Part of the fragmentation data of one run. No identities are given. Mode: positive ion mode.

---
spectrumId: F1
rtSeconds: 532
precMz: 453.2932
MZ: [133.086,144.077,177.112,333.187,377.215,419.228,437.243,450.281,450.788,453.292]
RelativeIntensity: [0.09,0.07,0.08,0.05,0.03,0.03,0.03,0.06,0.05,1.00]

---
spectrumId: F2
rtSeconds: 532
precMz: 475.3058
MZ: [133.086,144.075,177.110,289.157,333.193,377.218,472.302,473.301,473.343,475.304]
RelativeIntensity: [0.08,0.07,0.06,0.07,0.08,0.04,0.05,0.07,0.23,1.00]

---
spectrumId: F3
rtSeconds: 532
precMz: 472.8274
MZ: [133.085,144.076,177.112,289.157,333.187,375.199,377.211]
RelativeIntensity: [0.52,1.00,0.67,0.50,0.72,0.38,0.48]

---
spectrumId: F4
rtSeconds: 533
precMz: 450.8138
MZ: [133.084,144.075,177.113,189.043,221.139,333.190,334.192,377.209,437.238,438.230]
RelativeIntensity: [0.84,1.00,0.71,0.24,0.39,0.45,0.23,0.30,0.27,0.27]

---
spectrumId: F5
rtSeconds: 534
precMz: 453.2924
MZ: [133.086,177.110,227.098,233.064,333.189,437.233,450.282,450.784,453.290]
RelativeIntensity: [0.07,0.07,0.04,0.04,0.04,0.06,0.05,0.06,1.00]

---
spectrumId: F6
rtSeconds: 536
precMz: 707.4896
MZ: [707.490]
RelativeIntensity: [1.00]

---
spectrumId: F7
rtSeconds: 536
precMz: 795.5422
MZ: [133.084,795.542]
RelativeIntensity: [0.02,1.00]

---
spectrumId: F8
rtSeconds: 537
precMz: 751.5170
MZ: [751.392,751.518]
RelativeIntensity: [0.01,1.00]

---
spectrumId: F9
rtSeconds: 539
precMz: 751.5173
MZ: [751.516]
RelativeIntensity: [1.00]

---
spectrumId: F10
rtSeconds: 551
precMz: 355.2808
MZ: [298.342,355.281]
RelativeIntensity: [0.06,1.00]

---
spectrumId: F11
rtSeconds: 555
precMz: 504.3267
MZ: [133.085,144.077,166.091,177.111,188.109,199.097,333.189,377.213,501.346,504.325]
RelativeIntensity: [0.06,0.05,0.03,0.05,0.04,0.04,0.04,0.06,0.04,1.00]

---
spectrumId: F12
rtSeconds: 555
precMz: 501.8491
MZ: [102.067,133.086,144.074,166.086,177.113,199.092,221.136,333.186,377.214,499.356]
RelativeIntensity: [0.59,0.70,0.59,0.66,1.00,0.48,0.63,0.43,0.63,0.45]

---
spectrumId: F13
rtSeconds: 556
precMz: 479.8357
MZ: [133.086,144.077,166.088,177.113,221.138,289.160,333.189,377.215,420.239,421.243]
RelativeIntensity: [1.00,0.40,0.57,0.96,0.26,0.25,0.39,0.37,0.24,0.24]

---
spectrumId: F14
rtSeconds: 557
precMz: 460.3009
MZ: [144.076,177.112,289.161,333.187,377.211,457.794,458.298,460.301]
RelativeIntensity: [0.05,0.08,0.04,0.05,0.05,0.05,0.04,1.00]

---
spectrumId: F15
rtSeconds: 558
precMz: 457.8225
MZ: [133.086,144.074,166.090,177.113,277.099,289.164,309.275,331.170,333.188,377.212]
RelativeIntensity: [1.00,0.46,0.33,0.83,0.34,0.53,0.88,0.33,0.67,0.28]

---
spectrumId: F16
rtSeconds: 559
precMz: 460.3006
MZ: [133.082,177.111,333.187,457.345,458.287,460.299]
RelativeIntensity: [0.11,0.12,0.07,0.07,0.07,1.00]

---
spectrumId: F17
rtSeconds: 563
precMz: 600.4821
MZ: [133.086,215.128,216.130,311.294,312.297,313.303,600.483]
RelativeIntensity: [0.06,0.94,0.14,1.00,0.19,0.05,0.24]

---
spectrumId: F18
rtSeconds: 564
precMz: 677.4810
MZ: [677.481]
RelativeIntensity: [1.00]

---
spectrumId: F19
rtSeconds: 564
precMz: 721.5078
MZ: [283.263,721.506]
RelativeIntensity: [0.02,1.00]

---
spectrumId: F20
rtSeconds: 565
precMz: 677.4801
MZ: [677.480]
RelativeIntensity: [1.00]

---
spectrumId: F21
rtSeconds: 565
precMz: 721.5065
MZ: [133.085,721.506]
RelativeIntensity: [0.01,1.00]

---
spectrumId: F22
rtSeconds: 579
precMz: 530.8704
MZ: [102.067,133.087,144.076,166.087,177.112,210.116,333.188,377.215]
RelativeIntensity: [0.54,0.67,1.00,0.43,0.74,0.28,0.55,0.30]

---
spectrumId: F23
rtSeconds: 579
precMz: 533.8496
MZ: [133.084,144.077,221.141,326.304,531.337,533.852]
RelativeIntensity: [0.14,0.12,0.08,0.08,0.07,1.00]

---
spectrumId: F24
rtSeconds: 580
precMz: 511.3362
MZ: [133.086,144.077,166.091,177.112,333.188,377.216,399.264,481.259,509.325,511.335]
RelativeIntensity: [0.11,0.04,0.05,0.05,0.06,0.06,0.04,0.05,0.04,1.00]

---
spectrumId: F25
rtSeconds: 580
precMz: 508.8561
MZ: [133.086,144.078,146.092,166.088,177.113,188.102,265.169,333.189,375.205,377.215]
RelativeIntensity: [1.00,0.49,0.23,0.45,0.56,0.40,0.30,0.60,0.24,0.36]

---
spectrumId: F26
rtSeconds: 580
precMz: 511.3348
MZ: [133.088,144.077,166.089,177.110,289.162,333.189,375.197,377.219,481.264,511.332]
RelativeIntensity: [0.08,0.05,0.06,0.12,0.04,0.07,0.04,0.06,0.04,1.00]

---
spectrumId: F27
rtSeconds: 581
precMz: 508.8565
MZ: [133.084,144.075,166.088,177.112,221.137,333.188,377.216,427.304,465.271,481.265]
RelativeIntensity: [1.00,0.63,0.40,0.93,0.39,0.40,0.74,0.38,0.45,0.56]

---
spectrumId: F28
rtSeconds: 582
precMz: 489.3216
MZ: [133.085,144.077,177.113,333.185,377.215,481.263,486.308,486.812,487.349,489.320]
RelativeIntensity: [0.08,0.08,0.09,0.07,0.04,0.12,0.08,0.05,0.06,1.00]

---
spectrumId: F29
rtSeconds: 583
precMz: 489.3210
MZ: [133.085,144.075,177.111,303.142,333.188,334.190,377.215,481.262,487.355,489.319]
RelativeIntensity: [0.09,0.08,0.04,0.03,0.09,0.03,0.05,0.08,0.05,1.00]

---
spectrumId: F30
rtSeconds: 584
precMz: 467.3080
MZ: [133.088,144.078,177.113,333.186,421.235,437.241,467.307]
RelativeIntensity: [0.05,0.06,0.08,0.05,0.03,0.03,1.00]

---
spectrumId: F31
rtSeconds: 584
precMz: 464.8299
MZ: [144.078,166.088,177.112,333.186,377.217,378.221,393.214,437.238]
RelativeIntensity: [0.65,0.53,1.00,0.45,0.46,0.36,0.35,0.43]

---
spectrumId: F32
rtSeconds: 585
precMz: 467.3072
MZ: [133.084,144.075,166.095,177.114,221.139,289.159,375.197,437.231,464.804,467.305]
RelativeIntensity: [0.08,0.06,0.05,0.11,0.06,0.04,0.04,0.06,0.04,1.00]

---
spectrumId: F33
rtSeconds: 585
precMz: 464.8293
MZ: [133.085,144.076,166.091,177.111,188.104,221.133,333.185,377.208,457.311]
RelativeIntensity: [0.78,0.71,0.40,1.00,0.35,0.42,0.56,0.50,0.38]

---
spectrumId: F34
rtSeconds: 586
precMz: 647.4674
MZ: [133.085,647.467]
RelativeIntensity: [0.04,1.00]

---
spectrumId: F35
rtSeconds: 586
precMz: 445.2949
MZ: [133.086,311.295,443.335,445.294]
RelativeIntensity: [0.13,0.16,0.22,1.00]

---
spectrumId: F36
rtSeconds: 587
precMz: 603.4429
MZ: [601.440,603.442]
RelativeIntensity: [0.02,1.00]

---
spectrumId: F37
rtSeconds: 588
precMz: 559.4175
MZ: [559.418]
RelativeIntensity: [1.00]

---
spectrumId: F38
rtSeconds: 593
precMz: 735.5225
MZ: [133.087,735.523]
RelativeIntensity: [0.01,1.00]

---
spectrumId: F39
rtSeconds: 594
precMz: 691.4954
MZ: [133.086,691.496]
RelativeIntensity: [0.02,1.00]

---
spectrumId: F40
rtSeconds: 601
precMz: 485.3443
MZ: [427.335,485.345]
RelativeIntensity: [0.04,1.00]

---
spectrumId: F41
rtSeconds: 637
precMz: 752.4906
MZ: [133.086,144.076,166.089,177.111,188.102,210.117,232.131,377.217,421.245,752.490]
RelativeIntensity: [0.08,0.10,0.09,0.07,0.05,0.05,0.06,0.04,0.05,1.00]

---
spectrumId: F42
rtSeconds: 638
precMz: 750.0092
MZ: [133.085,144.075,166.092,177.112,188.103,210.119,221.137,232.129,333.189,421.240]
RelativeIntensity: [1.00,0.25,0.23,0.70,0.17,0.13,0.17,0.16,0.24,0.15]

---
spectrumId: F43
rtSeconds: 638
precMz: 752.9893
MZ: [133.086,144.076,166.092,177.110,188.099,377.208,752.988]
RelativeIntensity: [0.15,0.04,0.06,0.08,0.06,0.06,1.00]

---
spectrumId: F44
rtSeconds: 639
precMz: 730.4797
MZ: [133.086,144.076,166.092,177.110,188.104,333.188,377.212,421.240,730.475]
RelativeIntensity: [0.09,0.05,0.07,0.08,0.05,0.05,0.09,0.08,1.00]

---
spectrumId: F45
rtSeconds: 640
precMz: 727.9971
MZ: [133.085,144.077,166.089,177.111,210.115,221.134,333.192,377.211,421.235,727.993]
RelativeIntensity: [1.00,0.65,0.26,0.77,0.21,0.31,0.30,0.22,0.21,0.28]

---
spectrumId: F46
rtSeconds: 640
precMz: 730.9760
MZ: [133.086,144.075,166.089,177.110,210.116,333.193,377.213,421.244,730.976]
RelativeIntensity: [0.13,0.06,0.11,0.10,0.05,0.09,0.04,0.04,1.00]

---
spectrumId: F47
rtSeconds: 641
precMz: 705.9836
MZ: [131.071,133.086,144.077,166.088,177.112,188.104,221.132,377.213,421.249,701.398]
RelativeIntensity: [0.22,1.00,0.79,0.58,0.92,0.30,0.30,0.30,0.22,0.25]

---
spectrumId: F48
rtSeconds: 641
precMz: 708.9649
MZ: [133.085,144.077,166.088,177.112,188.100,221.136,232.126,333.195,377.215,708.964]
RelativeIntensity: [0.06,0.05,0.05,0.04,0.05,0.03,0.03,0.03,0.05,1.00]

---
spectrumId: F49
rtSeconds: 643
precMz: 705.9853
MZ: [131.075,133.086,144.077,166.088,177.114,188.104,199.122,210.116,333.188,701.392]
RelativeIntensity: [0.18,1.00,0.78,0.43,0.60,0.22,0.24,0.18,0.22,0.20]

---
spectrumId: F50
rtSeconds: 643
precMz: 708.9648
MZ: [144.074,166.088,177.111,210.110,232.131,289.163,421.240,708.961]
RelativeIntensity: [0.08,0.06,0.06,0.05,0.06,0.06,0.06,1.00]

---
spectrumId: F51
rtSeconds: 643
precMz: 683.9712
MZ: [133.086,144.076,166.090,175.092,177.112,188.104,199.129,232.128,377.211,421.243]
RelativeIntensity: [1.00,0.87,0.57,0.20,0.65,0.32,0.18,0.18,0.35,0.19]

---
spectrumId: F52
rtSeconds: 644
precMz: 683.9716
MZ: [133.086,144.077,166.088,177.113,188.105,210.115,221.139,375.198,377.214,499.367]
RelativeIntensity: [1.00,0.96,0.65,0.81,0.34,0.33,0.65,0.33,0.54,0.36]

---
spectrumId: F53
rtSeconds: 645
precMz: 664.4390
MZ: [133.085,134.087,144.075,166.092,177.113,221.142,333.184,377.208,422.251,664.436]
RelativeIntensity: [0.07,0.02,0.06,0.05,0.03,0.02,0.03,0.03,0.02,1.00]

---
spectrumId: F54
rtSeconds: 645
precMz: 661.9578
MZ: [124.081,133.086,166.088,177.114,188.101,210.112,221.138,333.188,377.212,421.238]
RelativeIntensity: [0.24,1.00,0.50,0.90,0.44,0.23,0.33,0.25,0.27,0.21]

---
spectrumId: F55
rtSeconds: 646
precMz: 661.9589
MZ: [133.085,144.076,166.089,177.111,188.106,221.139,377.212,421.239,469.358,659.466]
RelativeIntensity: [1.00,0.78,0.59,0.72,0.52,0.39,0.41,0.41,0.34,0.35]

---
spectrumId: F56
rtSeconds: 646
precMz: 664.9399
MZ: [133.086,144.076,166.089,177.110,188.103,221.137,377.212,421.236,657.361,664.938]
RelativeIntensity: [0.08,0.06,0.05,0.06,0.03,0.05,0.03,0.05,0.03,1.00]

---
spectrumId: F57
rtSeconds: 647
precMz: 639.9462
MZ: [133.085,144.077,166.089,177.112,188.103,333.188,377.218,419.234,421.240,427.298]
RelativeIntensity: [0.77,0.96,0.62,1.00,0.31,0.34,0.39,0.31,0.41,0.26]

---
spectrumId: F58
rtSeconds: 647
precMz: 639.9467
MZ: [102.068,133.086,144.077,166.091,177.112,188.101,221.139,377.215,378.212,485.346]
RelativeIntensity: [0.28,0.90,1.00,0.71,0.96,0.49,0.31,0.60,0.26,0.25]

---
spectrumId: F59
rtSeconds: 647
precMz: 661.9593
MZ: [117.090,133.084,134.092,144.077,166.089,177.111,210.110,543.374,657.367,659.468]
RelativeIntensity: [0.23,0.87,0.24,0.53,1.00,0.84,0.30,0.25,0.29,0.53]

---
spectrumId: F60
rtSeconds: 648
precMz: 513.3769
MZ: [511.391,513.377]
RelativeIntensity: [0.07,1.00]

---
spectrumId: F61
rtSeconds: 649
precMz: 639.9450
MZ: [133.085,144.077,166.090,177.112,188.103,221.138,333.187,334.185,377.214,421.235]
RelativeIntensity: [0.91,1.00,0.48,0.76,0.33,0.55,0.32,0.29,0.35,0.39]

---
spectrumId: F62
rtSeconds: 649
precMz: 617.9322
MZ: [133.086,144.077,155.098,166.089,177.112,188.104,221.138,377.216,421.237,615.442]
RelativeIntensity: [1.00,0.73,0.31,0.56,0.56,0.40,0.28,0.38,0.21,0.80]

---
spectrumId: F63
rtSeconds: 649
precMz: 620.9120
MZ: [133.087,144.076,166.090,177.111,333.182,334.192,377.212,421.241,613.337,620.910]
RelativeIntensity: [0.04,0.07,0.06,0.05,0.03,0.04,0.05,0.03,0.04,1.00]

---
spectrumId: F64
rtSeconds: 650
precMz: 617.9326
MZ: [133.085,144.076,166.087,177.113,221.138,265.163,333.188,377.217,421.243,615.436]
RelativeIntensity: [0.52,0.84,0.77,1.00,0.24,0.24,0.40,0.39,0.33,0.33]

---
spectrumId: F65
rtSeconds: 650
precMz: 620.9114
MZ: [133.088,144.076,177.113,188.101,333.191,377.213,421.237,620.912]
RelativeIntensity: [0.09,0.06,0.04,0.04,0.07,0.05,0.06,1.00]

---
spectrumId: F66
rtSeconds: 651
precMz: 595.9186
MZ: [133.088,144.077,166.094,177.113,221.138,289.164,376.214,377.216,463.244,569.307]
RelativeIntensity: [0.41,0.59,0.22,1.00,0.25,0.22,0.17,0.31,0.17,0.22]

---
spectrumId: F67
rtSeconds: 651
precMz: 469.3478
MZ: [170.119,188.128,206.142,469.350]
RelativeIntensity: [0.05,0.25,0.06,1.00]

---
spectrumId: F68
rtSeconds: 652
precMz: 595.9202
MZ: [102.069,117.090,133.085,144.078,166.090,177.111,265.161,331.174,377.213,422.251]
RelativeIntensity: [0.17,0.18,1.00,0.52,0.37,0.33,0.17,0.20,0.17,0.21]

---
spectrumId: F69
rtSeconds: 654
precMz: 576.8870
MZ: [133.085,144.077,177.114,333.191,377.210,485.345,525.302,576.887]
RelativeIntensity: [0.06,0.11,0.06,0.06,0.08,0.06,0.05,1.00]

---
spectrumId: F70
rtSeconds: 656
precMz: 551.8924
MZ: [133.087,144.076,166.089,177.113,221.136,243.115,333.188,377.213,419.230,421.238]
RelativeIntensity: [1.00,0.42,0.61,0.69,0.34,0.39,0.51,0.55,0.50,0.34]

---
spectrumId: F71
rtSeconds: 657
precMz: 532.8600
MZ: [133.083,144.075,177.113,525.287,532.858]
RelativeIntensity: [0.13,0.13,0.24,0.11,1.00]

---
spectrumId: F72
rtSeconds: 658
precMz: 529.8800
MZ: [133.084,134.089,144.076,155.099,177.112,221.140,333.188,419.227,421.234,525.286]
RelativeIntensity: [1.00,0.26,0.50,0.29,0.63,0.37,0.33,0.33,0.41,0.66]

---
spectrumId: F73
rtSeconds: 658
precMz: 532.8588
MZ: [133.088,215.126,222.141,377.211,421.246,525.289,532.861]
RelativeIntensity: [0.12,0.15,0.08,0.10,0.09,0.14,1.00]

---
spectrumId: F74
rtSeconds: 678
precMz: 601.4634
MZ: [601.463]
RelativeIntensity: [1.00]

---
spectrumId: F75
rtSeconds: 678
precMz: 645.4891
MZ: [645.489]
RelativeIntensity: [1.00]

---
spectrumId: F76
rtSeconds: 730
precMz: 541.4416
MZ: [539.425,541.440]
RelativeIntensity: [0.15,1.00]

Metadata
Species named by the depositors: Homo sapiens
Acquired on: maXis
Sample: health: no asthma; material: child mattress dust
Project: Mattress Dust
Keywords: asthma
Accession: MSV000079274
